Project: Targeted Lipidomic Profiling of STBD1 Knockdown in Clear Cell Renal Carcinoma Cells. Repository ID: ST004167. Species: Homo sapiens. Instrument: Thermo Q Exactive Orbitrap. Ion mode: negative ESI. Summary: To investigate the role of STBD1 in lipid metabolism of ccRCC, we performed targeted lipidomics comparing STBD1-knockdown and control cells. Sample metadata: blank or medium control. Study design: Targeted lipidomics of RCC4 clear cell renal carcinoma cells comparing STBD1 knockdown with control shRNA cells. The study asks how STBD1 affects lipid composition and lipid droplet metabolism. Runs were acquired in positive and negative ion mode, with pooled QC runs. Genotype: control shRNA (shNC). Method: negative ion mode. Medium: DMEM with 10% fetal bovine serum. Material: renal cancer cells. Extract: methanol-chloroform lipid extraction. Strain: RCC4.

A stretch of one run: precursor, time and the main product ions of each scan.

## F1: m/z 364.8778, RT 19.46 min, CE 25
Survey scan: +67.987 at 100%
92.927 100
102.956 49
228.903 23
228.923 10
230.012 12

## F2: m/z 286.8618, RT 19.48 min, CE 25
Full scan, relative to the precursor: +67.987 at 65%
92.927 100
102.955 7
133.882 6
150.886 11
218.872 7
253.874 6

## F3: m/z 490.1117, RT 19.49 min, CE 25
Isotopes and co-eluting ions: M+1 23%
92.926 37
193.246 30
322.386 27
339.022 28
381.106 100
454.137 40

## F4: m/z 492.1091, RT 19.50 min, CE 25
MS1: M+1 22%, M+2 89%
93.940 4
138.096 5
191.083 5
220.852 23
336.751 6
383.103 10
456.132 100
463.519 6
482.333 5
492.109 37

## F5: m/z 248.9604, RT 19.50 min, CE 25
112.984 100

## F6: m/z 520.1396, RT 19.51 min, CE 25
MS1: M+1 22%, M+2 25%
116.064 36
233.777 44
292.184 37
411.134 100
463.178 50
484.166 42

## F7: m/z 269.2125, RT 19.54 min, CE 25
92.926 22
92.931 5
94.923 22
107.049 10
152.883 9
259.154 5
269.213 100

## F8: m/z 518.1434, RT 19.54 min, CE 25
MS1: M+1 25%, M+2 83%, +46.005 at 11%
119.946 54
157.861 27
233.231 24
271.878 20
287.995 24
295.713 24
409.136 100
482.167 73

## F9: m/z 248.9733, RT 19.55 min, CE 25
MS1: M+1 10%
112.984 3
248.973 100

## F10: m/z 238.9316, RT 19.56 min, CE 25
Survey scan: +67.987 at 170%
102.955 100
112.984 7
195.138 13
233.200 4

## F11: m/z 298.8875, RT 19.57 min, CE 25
93.888 7
94.924 100
102.955 27
102.962 6
104.952 25
108.936 6
167.108 7
171.808 7
242.795 7

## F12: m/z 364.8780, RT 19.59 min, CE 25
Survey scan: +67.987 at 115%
92.927 100
102.956 56
117.008 13
228.903 18
298.957 18

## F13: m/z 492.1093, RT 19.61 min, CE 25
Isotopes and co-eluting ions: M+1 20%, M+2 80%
190.222 4
190.240 5
220.853 26
345.180 5
359.037 6
383.102 17
454.131 7
456.132 100
492.109 39

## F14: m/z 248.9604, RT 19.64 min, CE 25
112.984 100

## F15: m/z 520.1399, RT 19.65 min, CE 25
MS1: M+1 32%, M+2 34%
120.132 51
205.008 52
409.136 58
411.133 100

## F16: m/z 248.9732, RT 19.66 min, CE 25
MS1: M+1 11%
112.984 2
248.973 100

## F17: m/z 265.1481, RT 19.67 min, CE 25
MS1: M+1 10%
81.025 3
96.958 9
151.899 3
153.946 3
184.842 4
218.959 3
265.148 100

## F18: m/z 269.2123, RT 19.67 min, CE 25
92.926 23
94.923 21
97.997 5
100.061 5
107.049 10
118.870 6
150.887 5
152.883 6
155.922 6
269.212 100

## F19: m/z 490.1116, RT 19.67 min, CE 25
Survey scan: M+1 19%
167.927 32
321.137 26
381.105 100
410.733 30
454.138 48

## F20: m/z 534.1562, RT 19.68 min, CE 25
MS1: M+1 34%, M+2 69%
190.083 23
244.889 27
407.496 17
423.904 14
473.262 17
498.179 100
501.535 17
534.156 42

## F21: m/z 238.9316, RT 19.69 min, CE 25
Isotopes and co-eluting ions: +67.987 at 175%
102.956 100
112.984 7
131.143 3
167.144 4
195.139 11

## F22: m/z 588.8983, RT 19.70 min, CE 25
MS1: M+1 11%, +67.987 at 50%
112.984 100
138.148 44
164.884 47
248.961 95
267.012 43
270.115 50
380.470 43

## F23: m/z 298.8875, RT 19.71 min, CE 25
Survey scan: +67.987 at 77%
94.924 100
102.955 25
104.952 22
262.892 9
281.267 7

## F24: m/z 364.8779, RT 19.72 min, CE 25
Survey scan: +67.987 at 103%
89.974 10
92.927 100
102.956 55
124.834 11
170.944 18

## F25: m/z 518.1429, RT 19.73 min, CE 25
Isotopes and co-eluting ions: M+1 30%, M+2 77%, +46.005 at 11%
119.945 100
242.877 38
409.141 83
482.165 53

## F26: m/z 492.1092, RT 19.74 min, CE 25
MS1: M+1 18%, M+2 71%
202.843 6
220.853 23
251.004 6
342.255 6
383.102 14
456.132 100
492.108 38

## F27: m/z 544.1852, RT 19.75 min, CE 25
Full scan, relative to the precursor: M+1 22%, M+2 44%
91.095 15
255.138 17
351.088 15
498.180 100

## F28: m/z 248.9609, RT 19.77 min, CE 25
112.984 100

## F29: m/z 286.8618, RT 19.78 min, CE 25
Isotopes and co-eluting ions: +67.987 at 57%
92.927 100
97.476 10
97.481 6
102.955 14
163.334 6

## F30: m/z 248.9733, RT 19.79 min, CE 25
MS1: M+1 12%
112.984 2
248.973 100

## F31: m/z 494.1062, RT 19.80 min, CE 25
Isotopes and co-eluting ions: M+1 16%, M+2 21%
119.044 7
220.853 15
221.901 10
222.850 28
251.883 9
300.360 9
383.101 11
456.135 52
458.130 100
494.106 60

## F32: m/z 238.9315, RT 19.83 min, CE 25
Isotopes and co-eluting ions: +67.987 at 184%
102.956 100
107.072 3
112.984 10
195.139 12
206.942 5

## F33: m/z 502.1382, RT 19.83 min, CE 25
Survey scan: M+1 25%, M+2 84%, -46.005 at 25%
107.976 8
119.081 9
173.103 9
209.855 9
220.853 29
221.995 8
266.103 10
378.200 10
456.133 100

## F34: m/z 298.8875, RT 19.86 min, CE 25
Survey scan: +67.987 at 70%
94.924 100
102.955 29
104.952 31
119.062 8
146.938 7
262.894 13

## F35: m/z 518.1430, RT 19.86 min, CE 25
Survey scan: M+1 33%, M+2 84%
85.880 20
119.946 54
125.872 20
167.848 19
281.065 19
395.679 18
409.138 100
482.166 50

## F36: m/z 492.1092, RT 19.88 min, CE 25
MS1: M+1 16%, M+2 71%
126.050 6
220.853 24
383.103 27
406.851 7
443.529 7
452.114 7
456.132 100
492.109 44

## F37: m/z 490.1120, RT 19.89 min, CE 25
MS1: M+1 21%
78.956 29
220.203 25
381.105 100
394.807 23
454.137 60

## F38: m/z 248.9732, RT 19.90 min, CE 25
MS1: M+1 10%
112.984 2
248.973 100

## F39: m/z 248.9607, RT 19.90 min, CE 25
112.984 100

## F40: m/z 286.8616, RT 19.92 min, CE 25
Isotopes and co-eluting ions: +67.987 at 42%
92.927 100
102.955 10
150.885 10
196.997 5
